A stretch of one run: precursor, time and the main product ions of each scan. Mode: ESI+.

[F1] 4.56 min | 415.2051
m/z, I(rel)
119.0575, 100
135.0550, 17
120.0598, 10
107.0561, 10
91.0229, 6

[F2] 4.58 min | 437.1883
m/z, I(rel)
437.1878, 100
397.1732, 12
398.1792, 4
415.1887, 3
303.1060, 3
129.0765, 2
70.0294, 2
130.9758, 2
375.1871, 2
183.1279, 2
110.0437, 1
120.0543, 1
211.1242, 1
263.1218, 1
136.0506, 1
226.1407, 1
254.1375, 1
84.0506, 1
203.1598, 1
103.0242, 1
189.1437, 1
119.0215, 1

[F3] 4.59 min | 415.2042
m/z, I(rel)
119.0581, 100
135.0554, 24
120.0591, 23
91.0220, 9
107.0549, 9
285.1236, 6
303.1363, 6
130.9745, 5
84.0467, 4
111.0547, 4

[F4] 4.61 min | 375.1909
m/z, I(rel)
375.1900, 100
358.1870, 96
343.1633, 70
359.1899, 26
344.1658, 20
211.0610, 18
319.1259, 10
130.9748, 10
179.0313, 9
360.1866, 8
148.9872, 6
195.0644, 6
154.9924, 6
302.1218, 6

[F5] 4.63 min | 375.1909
m/z, I(rel)
375.1903, 100
358.1879, 96
343.1642, 78
359.1897, 30
211.0591, 20
344.1666, 18
179.0319, 12
319.1230, 10
130.9748, 10
302.1226, 9
154.9917, 7
195.0630, 6
148.9879, 5
360.1852, 4
166.9988, 4
223.0303, 4

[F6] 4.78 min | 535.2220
m/z, I(rel)
461.1845, 100
479.1961, 31
462.1885, 24
423.1674, 18
443.1736, 18
533.3802, 14
70.0292, 14
405.1531, 12
226.1382, 12
463.1836, 12
130.9758, 9
169.1105, 9
444.1753, 9
263.1262, 9
84.0494, 8
129.0752, 8
148.9865, 8
110.0418, 7
136.0489, 7
240.1226, 6
532.3672, 6
387.1413, 6

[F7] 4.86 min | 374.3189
m/z, I(rel)
255.2162, 100
256.2205, 19
130.9748, 11
148.9876, 9
223.0329, 6
167.0007, 5

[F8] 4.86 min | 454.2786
m/z, I(rel)
255.2175, 100
130.9745, 22
256.2217, 14
148.9890, 12
167.0015, 8
223.0320, 6
164.1070, 6
86.0291, 5
184.9686, 5

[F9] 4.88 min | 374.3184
m/z, I(rel)
255.2168, 100
256.2211, 16
130.9749, 11
148.9878, 7
223.0309, 4

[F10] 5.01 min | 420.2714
m/z, I(rel)
179.0161, 100
130.9752, 37
148.9888, 29
312.2415, 23
119.9832, 22
196.0431, 22
121.9999, 17
299.2433, 13
180.0181, 12
106.9863, 11
88.9736, 10
166.9998, 10
112.9631, 9
344.2117, 9
178.0309, 8
242.2340, 7
160.0204, 7
313.2439, 6
331.9426, 5
181.0153, 5
137.1080, 5
109.0721, 5

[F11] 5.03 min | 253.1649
m/z, I(rel)
253.1645, 100
139.0140, 11
130.9738, 8
126.0033, 7
148.9887, 6
195.0965, 5

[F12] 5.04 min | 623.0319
m/z, I(rel)
540.0036, 100
623.0316, 77
477.9850, 40
558.0148, 33
393.9641, 25
475.9890, 24
455.9827, 20
413.9704, 15
415.9656, 14
331.9438, 13
541.0057, 9
351.9507, 8
289.9312, 8
457.9789, 6
269.9222, 5
353.9468, 5
287.9340, 5
329.9486, 5
291.9253, 4
373.9577, 4
311.9362, 4
333.9388, 4

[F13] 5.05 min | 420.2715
m/z, I(rel)
179.0160, 100
130.9752, 57
148.9873, 40
312.2404, 33
196.0445, 30
167.0005, 16
119.9829, 14
242.2328, 11
344.2154, 10
123.0881, 10
121.9971, 10
360.2359, 9
112.9628, 8
98.9442, 8
266.2315, 8
133.0060, 7
178.0295, 7
331.9472, 6
373.9536, 6
150.0321, 6
95.0547, 6
245.9220, 5

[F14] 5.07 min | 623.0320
m/z, I(rel)
540.0036, 100
623.0317, 83
477.9856, 39
558.0146, 34
475.9900, 24
393.9635, 23
455.9829, 22
413.9706, 16
415.9665, 14
331.9440, 13
351.9507, 11
541.0073, 9
289.9319, 8
457.9795, 7
290.9155, 5
373.9568, 5
353.9461, 5
269.9233, 5
329.9476, 5
287.9355, 4
395.9600, 4
291.9267, 4

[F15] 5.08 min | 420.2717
m/z, I(rel)
179.0154, 100
130.9759, 58
312.2412, 34
148.9899, 32
119.9836, 24
106.9857, 20
121.9998, 17
196.0453, 17
242.2309, 16
166.9995, 14
161.0050, 13
266.2343, 12
180.0188, 12
112.9623, 9
344.2187, 7
331.9422, 7
133.0039, 6
313.2474, 5
150.0329, 5
120.0555, 5
361.2420, 4
345.2140, 4

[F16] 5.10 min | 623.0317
m/z, I(rel)
540.0042, 100
623.0321, 79
477.9854, 37
558.0144, 31
393.9637, 24
475.9895, 22
455.9826, 21
415.9665, 15
413.9706, 14
331.9437, 13
541.0062, 9
351.9507, 9
289.9315, 8
457.9784, 6
353.9450, 5
291.9268, 5
290.9155, 5
395.9601, 4
287.9360, 4
269.9230, 4

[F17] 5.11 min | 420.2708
m/z, I(rel)
130.9755, 100
148.9881, 49
167.0006, 28
112.9632, 22
179.0165, 22
291.9278, 11
360.2403, 10
136.0493, 10
134.9685, 9
98.9459, 9
119.9830, 9
100.9623, 8
290.9367, 8
127.0870, 8
125.9626, 8
168.9935, 8
413.9637, 8
129.0755, 8
196.0414, 7

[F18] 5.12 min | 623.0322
m/z, I(rel)
540.0040, 100
623.0309, 77
477.9852, 38
558.0151, 33
475.9898, 23
393.9638, 22
455.9823, 20
413.9703, 15
415.9658, 14
331.9434, 14
351.9508, 10
541.0067, 9
289.9312, 9
457.9784, 7
269.9237, 5
353.9467, 5
395.9599, 5
291.9264, 4
290.9149, 4
373.9571, 4

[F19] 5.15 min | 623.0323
m/z, I(rel)
540.0035, 100
623.0318, 80
477.9858, 42
558.0147, 34
393.9640, 25
475.9896, 23
455.9827, 22
413.9704, 15
331.9438, 14
415.9657, 14
351.9510, 11
541.0046, 10
289.9314, 8
457.9781, 7
353.9464, 6
373.9558, 5
269.9240, 5
395.9581, 5
333.9395, 5
290.9147, 5
287.9344, 5
125.9648, 4

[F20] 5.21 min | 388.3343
m/z, I(rel)
283.2504, 100
132.0755, 70
284.2533, 18
388.3340, 11
133.0773, 6
88.0437, 6
150.0867, 6
114.0637, 4

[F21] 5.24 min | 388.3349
m/z, I(rel)
283.2491, 100
132.0747, 60
284.2552, 24
388.3319, 19
114.0617, 9
150.0882, 8
98.9437, 6
303.1106, 5

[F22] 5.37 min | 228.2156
m/z, I(rel)
228.2151, 100
88.0442, 17
102.0612, 13
125.0432, 4

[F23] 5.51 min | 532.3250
m/z, I(rel)
311.2837, 100
312.2853, 24
532.3214, 18
102.0608, 15
529.3472, 10
129.0768, 9
263.1204, 7
226.1334, 6
408.3408, 5

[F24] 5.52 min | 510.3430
m/z, I(rel)
311.2828, 100
312.2880, 26
148.9877, 5
183.1315, 5

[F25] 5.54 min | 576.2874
m/z, I(rel)
230.0525, 100
212.0408, 63
150.0891, 27
311.2834, 26
231.0572, 15
132.0763, 15
292.0029, 9
95.0543, 7
416.3680, 7
151.0916, 6
213.0471, 6
86.0631, 6
143.0569, 5

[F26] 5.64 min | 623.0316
m/z, I(rel)
540.0040, 100
623.0309, 83
477.9857, 37
558.0145, 31
393.9641, 24
475.9902, 23
455.9821, 20
413.9701, 17
415.9655, 13
331.9437, 12
351.9503, 10
541.0066, 9
457.9790, 7
289.9307, 7
353.9466, 5
269.9234, 5
287.9361, 4
290.9145, 4
395.9597, 4
329.9483, 4
373.9573, 4

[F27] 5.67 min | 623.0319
m/z, I(rel)
540.0036, 100
623.0316, 90
477.9856, 39
558.0149, 33
393.9637, 23
475.9901, 22
455.9822, 19
413.9715, 15
415.9656, 14
331.9437, 12
351.9511, 9
541.0070, 9
289.9314, 7
457.9795, 6
395.9601, 5
373.9575, 4
333.9395, 4
287.9348, 4

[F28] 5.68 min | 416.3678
m/z, I(rel)
311.2828, 100
132.0757, 70
312.2863, 30
251.0310, 23
416.3671, 18
114.0625, 8
88.0430, 8
307.0997, 7
150.0870, 6
252.0345, 6
283.2491, 5

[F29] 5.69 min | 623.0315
m/z, I(rel)
540.0039, 100
623.0324, 82
477.9857, 37
558.0154, 31
475.9896, 24
393.9630, 23
455.9830, 20
413.9715, 16
415.9667, 13
331.9449, 13
351.9502, 9
541.0055, 8
289.9307, 6
457.9795, 6
290.9151, 6
287.9347, 5
373.9559, 5
329.9487, 5
333.9390, 5
395.9572, 5
291.9268, 4
269.9237, 4

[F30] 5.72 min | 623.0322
m/z, I(rel)
540.0041, 100
623.0317, 78
477.9854, 41
558.0148, 36
393.9636, 25
475.9900, 24
455.9831, 21
415.9666, 16
413.9707, 16
331.9442, 14
541.0056, 9
351.9515, 8
289.9306, 8
457.9795, 7
290.9156, 6
269.9227, 6
329.9480, 5
373.9560, 5
353.9464, 5
291.9268, 5
395.9591, 5
287.9344, 5

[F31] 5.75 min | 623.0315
m/z, I(rel)
540.0037, 100
623.0321, 81
477.9849, 36
558.0156, 32
475.9902, 24
393.9633, 22
455.9832, 18
413.9703, 15
415.9655, 14
331.9436, 13
541.0063, 9
351.9503, 9
457.9772, 7
289.9307, 6
395.9612, 5
373.9568, 4
125.9643, 4
290.9150, 4
269.9242, 4
353.9444, 4
333.9409, 4
329.9473, 4

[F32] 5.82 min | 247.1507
m/z, I(rel)
124.0597, 100
120.0543, 25
98.0282, 14
154.0525, 13
148.0630, 13
172.0901, 13
153.0423, 6
70.0309, 5
125.0612, 5
107.0302, 5

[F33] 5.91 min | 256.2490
m/z, I(rel)
256.2493, 100
88.0445, 15
102.0618, 11
116.0791, 4
200.1825, 3
71.0513, 3
97.0699, 3
70.0300, 3
107.0578, 2
111.0510, 2
158.1305, 2
109.0730, 2

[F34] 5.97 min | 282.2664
m/z, I(rel)
83.0527, 100
95.0547, 80
93.0387, 79
97.0703, 70
97.0336, 65
121.0743, 62
107.0561, 61
81.0357, 60
135.0908, 56
240.2530, 56
100.0456, 54
69.0352, 51
86.0270, 42
111.0515, 36
109.0731, 36
149.1087, 32
282.2659, 30
79.0207, 30
128.0802, 30
114.0631, 28
139.0866, 25
142.0981, 25

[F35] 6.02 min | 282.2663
m/z, I(rel)
83.0528, 100
97.0702, 81
95.0548, 81
135.0911, 74
107.0556, 73
93.0394, 67
81.0366, 66
111.0523, 62
69.0350, 58
97.0342, 55
121.0737, 49
100.0449, 47
114.0630, 44
240.2536, 44
149.1094, 41
109.0726, 39
282.2664, 36
86.0271, 34
125.0691, 32
79.0204, 30
111.0874, 28
139.0855, 26

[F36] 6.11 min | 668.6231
m/z, I(rel)
311.2829, 100
283.2523, 71
668.6221, 22
312.2890, 17
284.2531, 13
622.0344, 6
495.4340, 5
285.2668, 4

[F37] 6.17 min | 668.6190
m/z, I(rel)
311.2840, 100
283.2508, 94
312.2876, 25
668.6170, 21
284.2530, 11
285.2541, 7
197.1100, 5

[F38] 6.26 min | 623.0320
m/z, I(rel)
540.0041, 100
623.0317, 85
477.9845, 38
558.0151, 34
393.9641, 23
475.9895, 23
455.9834, 19
413.9717, 14
415.9668, 12
331.9438, 11
541.0057, 10
351.9509, 9
289.9306, 7
457.9787, 6
333.9392, 4
353.9461, 4
373.9552, 4
269.9239, 4
290.9150, 4

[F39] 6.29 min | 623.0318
m/z, I(rel)
540.0035, 100
623.0322, 85
477.9855, 36
558.0152, 33
475.9890, 23
393.9627, 23
455.9829, 20
413.9702, 15
415.9655, 14
331.9447, 14
351.9508, 10
541.0063, 8
289.9307, 7
457.9780, 6
373.9554, 5
290.9142, 5
269.9236, 5
353.9482, 5
333.9394, 5
395.9590, 5
125.9645, 4
329.9486, 4

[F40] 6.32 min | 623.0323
m/z, I(rel)
540.0038, 100
623.0312, 87
477.9853, 38
558.0158, 33
393.9640, 24
475.9901, 22
455.9832, 19
413.9713, 14
415.9666, 13
331.9435, 13
541.0048, 9
351.9514, 9
289.9311, 7
457.9790, 6
287.9345, 5
269.9238, 5
291.9263, 4
290.9149, 4
395.9587, 4
353.9474, 4

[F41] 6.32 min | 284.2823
m/z, I(rel)
284.2821, 100
102.0609, 11
88.0429, 11
116.0775, 3
228.2138, 2
130.0954, 2
97.0709, 2
107.0542, 2
134.0685, 2

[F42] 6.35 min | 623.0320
m/z, I(rel)
540.0037, 100
623.0316, 83
477.9856, 38
558.0152, 33
393.9640, 24
475.9898, 23
455.9828, 20
415.9663, 14
331.9435, 13
413.9701, 13
351.9511, 9
541.0060, 9
289.9312, 8
457.9780, 7
290.9149, 5
395.9602, 5
269.9216, 5
329.9476, 5
287.9364, 5
125.9648, 4
291.9264, 4
333.9407, 4

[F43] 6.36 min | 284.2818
m/z, I(rel)
284.2822, 100
102.0613, 11
116.0779, 4
95.0544, 3
100.0472, 3
88.0432, 3

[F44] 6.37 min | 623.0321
m/z, I(rel)
540.0042, 100
623.0319, 84
477.9854, 37
558.0151, 32
393.9637, 25
475.9894, 20
455.9824, 16
413.9714, 15
415.9660, 14
331.9447, 13
351.9510, 9
541.0073, 9
289.9313, 7
457.9771, 6
287.9356, 5
269.9234, 5
290.9130, 4
395.9576, 4
373.9561, 4
125.9649, 4

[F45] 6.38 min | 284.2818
m/z, I(rel)
284.2813, 100
102.0618, 12
88.0433, 9
83.0519, 4
130.0957, 4
135.0905, 3
91.0911, 3
214.1994, 3
74.0258, 3
186.1637, 2
100.0475, 2
107.0578, 2
228.2119, 2
116.0781, 2

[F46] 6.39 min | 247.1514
m/z, I(rel)
124.0597, 100
148.0627, 30
120.0545, 15
165.0901, 15
107.0312, 8
154.0496, 8
125.0628, 7

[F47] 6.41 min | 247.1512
m/z, I(rel)
124.0599, 100
148.0623, 24
154.0507, 15
120.0524, 11
107.0321, 9
165.0915, 8
98.0309, 4

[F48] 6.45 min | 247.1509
m/z, I(rel)
124.0597, 100
148.0631, 15
120.0526, 12
107.0312, 10
154.0486, 8
165.0906, 8
98.0306, 7
83.0271, 5
149.0636, 4

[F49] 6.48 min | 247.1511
m/z, I(rel)
124.0600, 100
120.0533, 26
148.0624, 24
107.0306, 11
154.0480, 11
165.0899, 9
83.0270, 7
125.0642, 6
98.0282, 4

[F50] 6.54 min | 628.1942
m/z, I(rel)
355.0610, 100
299.0499, 57
223.0451, 51
284.9956, 42
356.0614, 36
225.0261, 32
359.0186, 29
285.9977, 23
357.0580, 20
625.0359, 18
224.0463, 18
266.9861, 17
300.0491, 16
281.0389, 16
149.0204, 13
371.0932, 13
360.0169, 10
372.0966, 8
226.0259, 8
283.2514, 8
286.9928, 7
167.0302, 7

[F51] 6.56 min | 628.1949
m/z, I(rel)
355.0612, 100
223.0461, 55
284.9969, 54
299.0503, 50
225.0257, 39
356.0627, 32
359.0203, 25
300.0510, 20
357.0604, 18
224.0468, 15
266.9861, 14
371.0915, 14
285.9985, 13
281.0389, 12
341.0087, 11
167.0337, 11
73.0123, 10
360.0211, 9
625.0321, 9
286.9961, 8
149.0210, 8
226.0277, 8

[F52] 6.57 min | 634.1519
m/z, I(rel)
634.1514, 100
358.0592, 23
357.0606, 22
225.0372, 13
194.9829, 12
223.0470, 12
285.9960, 11
362.0153, 10
227.0227, 10
359.0218, 9
359.0569, 9
224.0480, 9
356.0682, 8
301.0506, 8
284.9940, 7
355.0606, 7
286.9934, 7
361.0208, 6
374.0901, 6
288.9893, 6
537.4897, 5
311.2820, 5

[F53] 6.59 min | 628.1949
m/z, I(rel)
355.0603, 100
223.0470, 55
299.0506, 54
284.9974, 49
356.0612, 37
225.0257, 33
359.0200, 23
357.0594, 21
266.9847, 18
300.0513, 18
371.0936, 16
360.0210, 14
281.0376, 13
285.9963, 12
625.0346, 12
224.0487, 11
301.0469, 11
429.0811, 10
226.0265, 9
73.0131, 9
167.0331, 9
286.9973, 9

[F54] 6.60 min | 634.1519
m/z, I(rel)
634.1503, 100
358.0613, 24
357.0572, 24
355.0602, 15
356.0648, 15
223.0470, 12
194.9842, 10
299.0443, 10
225.0463, 10
359.0569, 9
225.0236, 9
285.0004, 9
286.9965, 9
362.0175, 8
537.4863, 7
268.9828, 7
631.4482, 7
373.0880, 6
303.0496, 6
209.0177, 6
300.0474, 6
361.0201, 6

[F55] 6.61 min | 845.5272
m/z, I(rel)
845.5284, 100
299.2456, 8
843.5909, 4
338.1210, 4

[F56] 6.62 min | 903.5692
m/z, I(rel)
903.5695, 100
845.5312, 1
386.2550, 1
741.5070, 1
385.2458, 1

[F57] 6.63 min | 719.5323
m/z, I(rel)
187.0399, 100
385.2508, 20
127.0126, 13
299.2464, 12
223.1889, 10
188.0429, 10
205.1772, 8
194.9837, 5
386.2529, 5
99.0134, 4

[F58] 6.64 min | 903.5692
m/z, I(rel)
903.5708, 100
187.0401, 1
845.5300, 1
386.2506, 1
705.3593, 1

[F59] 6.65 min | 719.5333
m/z, I(rel)
187.0396, 100
127.0123, 16
299.2455, 16
385.2509, 12
188.0446, 11
223.1875, 9
205.1765, 8
145.0246, 8
194.9847, 7
84.9956, 6
300.2484, 4
108.9993, 4
386.2556, 4

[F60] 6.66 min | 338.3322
m/z, I(rel)
256.2482, 100
257.2538, 22
134.0724, 20
338.3308, 17
279.1039, 7
135.0890, 6
83.0511, 6
266.1710, 5

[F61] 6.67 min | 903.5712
m/z, I(rel)
903.5714, 100
901.5528, 4
187.0385, 2

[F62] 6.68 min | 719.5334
m/z, I(rel)
187.0394, 100
385.2527, 26
194.9841, 18
299.2447, 12
127.0126, 12
551.4999, 11
205.1768, 11
188.0433, 10
386.2551, 10
223.1872, 10
145.0261, 9
109.0710, 7
189.0428, 5
95.0548, 5
241.1951, 5
717.4631, 5
97.0697, 5
207.1892, 5
719.5231, 5
123.0889, 5
523.4691, 5
171.1153, 5

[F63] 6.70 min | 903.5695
m/z, I(rel)
903.5684, 100
901.5522, 2
187.0452, 2
133.0591, 1

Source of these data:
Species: Micrococcus sp.
MS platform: impact HD
Setting: human skin isolate
Extract: SPE HLB, 100% MeOH elution
Material: culture extract of skin isolate
Medium: TSB
Dataset: Human Skin Microbiome Isolates
